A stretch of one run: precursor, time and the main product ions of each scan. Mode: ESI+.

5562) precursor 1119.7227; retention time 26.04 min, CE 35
MAJOR, >30%: 777.011,841.449,1075.439 | MODERATE, 10-30%: 1102.485

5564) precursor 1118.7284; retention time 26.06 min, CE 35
MAJOR, >30%: 836.308,849.414,956.315,986.469,1058.267,1082.522,1099.964 | MODERATE, 10-30%: 682.126,773.505,953.352,1074.059

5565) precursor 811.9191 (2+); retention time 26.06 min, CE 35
MAJOR, >30%: 680.931,736.797,737.517 | MODERATE, 10-30%: 666.709,680.179,723.497,788.857,1165.550,1166.528 | MINOR, <10%: 308.245,722.705,728.169,728.807,738.406,789.642,794.193,795.020,802.648,995.554,996.456,1065.404,1066.504,1067.476,1164.710,1167.561,1221.503,1222.700,1223.628,1360.730

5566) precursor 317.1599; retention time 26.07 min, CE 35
MAJOR, >30%: 127.112,215.111,229.146,299.048 | MODERATE, 10-30%: 108.988,155.022,196.931,210.751,271.012,308.108 | MINOR, <10%: 97.087,129.067,168.942,178.127,179.033,180.093,247.167,255.307,273.202,281.303,286.938,302.150

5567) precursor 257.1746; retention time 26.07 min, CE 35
MAJOR, >30%: 221.201,239.173 | MODERATE, 10-30%: 227.083 | MINOR, <10%: 183.176

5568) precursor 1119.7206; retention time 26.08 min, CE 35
MAJOR, >30%: 912.400,957.074,1038.683,1101.304 | MODERATE, 10-30%: 510.024,723.071,1016.567,1087.654

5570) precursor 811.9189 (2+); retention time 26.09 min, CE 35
MAJOR, >30%: 680.816,737.464 | MODERATE, 10-30%: 666.682,679.875,723.357,736.646,788.814,794.181,1165.556,1166.535 | MINOR, <10%: 308.192,665.858,667.354,671.896,722.624,728.457,738.498,789.592,802.609,994.534,995.513,996.375,1065.531,1066.482,1067.505,1164.493,1167.596,1221.668,1222.486,1223.532,1224.629

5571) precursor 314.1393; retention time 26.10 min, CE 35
MAJOR, >30%: 177.102 | MINOR, <10%: 145.011

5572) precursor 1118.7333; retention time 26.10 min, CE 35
MAJOR, >30%: 1043.533 | MODERATE, 10-30%: 368.428,665.333,688.741,1034.638 | MINOR, <10%: 680.302,956.952

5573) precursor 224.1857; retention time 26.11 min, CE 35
MAJOR, >30%: 182.993,207.093,208.123 | MINOR, <10%: 178.150,180.061,188.175,192.987,197.100,198.108,200.838,206.140,209.836

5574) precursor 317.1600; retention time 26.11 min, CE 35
MAJOR, >30%: 127.009,215.076,229.237,299.202 | MODERATE, 10-30%: 109.149,154.957,178.053,179.219,180.183,197.063,271.173 | MINOR, <10%: 97.081,145.073,167.080,169.131,177.124,198.182,211.189,231.235,256.883,257.979,281.049,307.911

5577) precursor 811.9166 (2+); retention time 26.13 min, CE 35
MAJOR, >30%: 680.845,736.741,737.489 | MODERATE, 10-30%: 666.723,680.204,723.319,789.041,794.087,1165.540,1166.500 | MINOR, <10%: 308.325,665.769,667.463,681.483,728.297,729.040,738.590,780.308,795.119,802.511,995.315,1065.489,1066.447,1067.472,1164.497,1167.618,1222.508,1223.496

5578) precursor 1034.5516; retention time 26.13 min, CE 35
MAJOR, >30%: 1016.471 | MINOR, <10%: 398.367,416.421,560.494,578.511,902.472,1017.366

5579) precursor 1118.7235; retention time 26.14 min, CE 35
MAJOR, >30%: 795.474,938.857,957.478 | MODERATE, 10-30%: 1005.533,1101.272,1102.410

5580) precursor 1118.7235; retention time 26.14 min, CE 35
MAJOR, >30%: 666.050,686.232,739.517,955.594,970.407,1040.667 | MODERATE, 10-30%: 565.331,793.042,1064.275,1082.276 | MINOR, <10%: 937.916,1076.218

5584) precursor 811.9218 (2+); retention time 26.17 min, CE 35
MAJOR, >30%: 680.958,736.713,737.478 | MODERATE, 10-30%: 667.037,680.193,723.566,789.002,1165.539,1166.550 | MINOR, <10%: 666.148,722.812,728.221,729.064,738.421,780.321,794.184,802.363,802.972,995.473,996.358,1065.507,1066.561,1067.562,1164.594,1167.617,1221.435,1222.470,1223.497,1224.525

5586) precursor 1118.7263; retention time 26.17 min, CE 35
MAJOR, >30%: 584.330,606.540,609.974,616.214,711.316,818.650,939.648,956.119,977.119,996.989,1100.621 | MODERATE, 10-30%: 729.240,938.623

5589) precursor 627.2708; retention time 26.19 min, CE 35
MAJOR, >30%: 314.199,494.270,495.207 | MODERATE, 10-30%: 493.222,609.233 | MINOR, <10%: 316.304,331.068,332.231,333.177,413.310,414.394,465.327,568.713,595.376,608.283

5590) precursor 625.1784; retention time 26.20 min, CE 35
MAJOR, >30%: 493.087 | MODERATE, 10-30%: 331.121 | MINOR, <10%: 413.136,607.278

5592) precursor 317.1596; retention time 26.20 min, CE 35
MAJOR, >30%: 215.099,229.103,299.065 | MODERATE, 10-30%: 109.054,126.999,179.094,180.075 | MINOR, <10%: 97.092,168.950,177.169,197.037,210.949,271.177,289.151,302.252

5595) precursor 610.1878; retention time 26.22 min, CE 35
MAJOR, >30%: 397.200,398.227,448.202,449.234,578.236 | MODERATE, 10-30%: 195.078,365.213,366.232,368.233,436.229,577.177 | MINOR, <10%: 196.155,224.213,236.160,237.228,315.159,316.233,336.171,337.222,369.346,414.329,434.121,435.281,437.235,592.260,593.394

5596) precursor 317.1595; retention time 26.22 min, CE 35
MAJOR, >30%: 215.114,229.072,299.182 | MODERATE, 10-30%: 127.027,155.009,179.145,197.039,210.990 | MINOR, <10%: 97.083,168.999,177.178,178.066,180.128,271.039,302.054

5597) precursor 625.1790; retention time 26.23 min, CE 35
MAJOR, >30%: 493.103 | MODERATE, 10-30%: 331.124 | MINOR, <10%: 413.242,607.265

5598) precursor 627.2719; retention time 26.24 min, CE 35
MAJOR, >30%: 495.203 | MODERATE, 10-30%: 314.208,493.090,494.136,609.222 | MINOR, <10%: 320.138,331.221,332.208,333.124,383.288,413.261,414.167,415.213,416.402,465.223,469.288,586.358

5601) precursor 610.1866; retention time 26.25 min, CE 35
MAJOR, >30%: 397.302,398.279,448.222,449.291 | MODERATE, 10-30%: 195.175,365.200,368.203,436.124,577.261,578.338 | MINOR, <10%: 174.137,192.198,196.111,224.193,236.161,366.210,369.240,434.258,437.131,592.255

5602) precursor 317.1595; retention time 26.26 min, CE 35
MAJOR, >30%: 215.085,229.061,299.107 | MODERATE, 10-30%: 109.069,127.049,155.067,196.971 | MINOR, <10%: 168.925,177.180,178.127,179.127,180.150,211.102,271.198,302.122,307.936

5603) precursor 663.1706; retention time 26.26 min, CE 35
MAJOR, >30%: 482.917,531.091,644.388,645.203 | MODERATE, 10-30%: 303.075,319.137,325.349,455.073,466.289,483.565,501.321,550.994,559.366,627.171,631.119,646.347 | MINOR, <10%: 267.076,284.247,337.059,370.970,405.418,420.477,423.123,495.234,499.106,500.700,515.020,515.708,516.957,528.110,540.287,587.233,602.662,607.774,613.226,619.352

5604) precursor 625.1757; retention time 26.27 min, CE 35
MAJOR, >30%: 493.150 | MODERATE, 10-30%: 331.110,607.232 | MINOR, <10%: 395.294,413.238

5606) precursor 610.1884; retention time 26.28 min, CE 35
MAJOR, >30%: 397.203,398.230,448.212,449.215 | MODERATE, 10-30%: 195.172,365.244,366.217,368.274,436.051,437.177,577.219,578.274 | MINOR, <10%: 174.163,196.217,224.007,236.272,237.147,314.991,316.181,367.359,369.272,434.227,592.404,593.369

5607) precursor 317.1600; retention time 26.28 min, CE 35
MAJOR, >30%: 215.168,229.145,299.213 | MODERATE, 10-30%: 108.991,127.029,155.045,197.034 | MINOR, <10%: 97.068,167.083,168.986,180.088,247.278,270.939,287.215,290.150,302.267

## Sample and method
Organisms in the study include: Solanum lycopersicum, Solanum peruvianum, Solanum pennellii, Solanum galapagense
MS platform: LTQ-FT (Thermo Fisher Scientific)
Run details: cultivar: LA0716; organism: Solanum pennellii; tissue: fruit
Dataset: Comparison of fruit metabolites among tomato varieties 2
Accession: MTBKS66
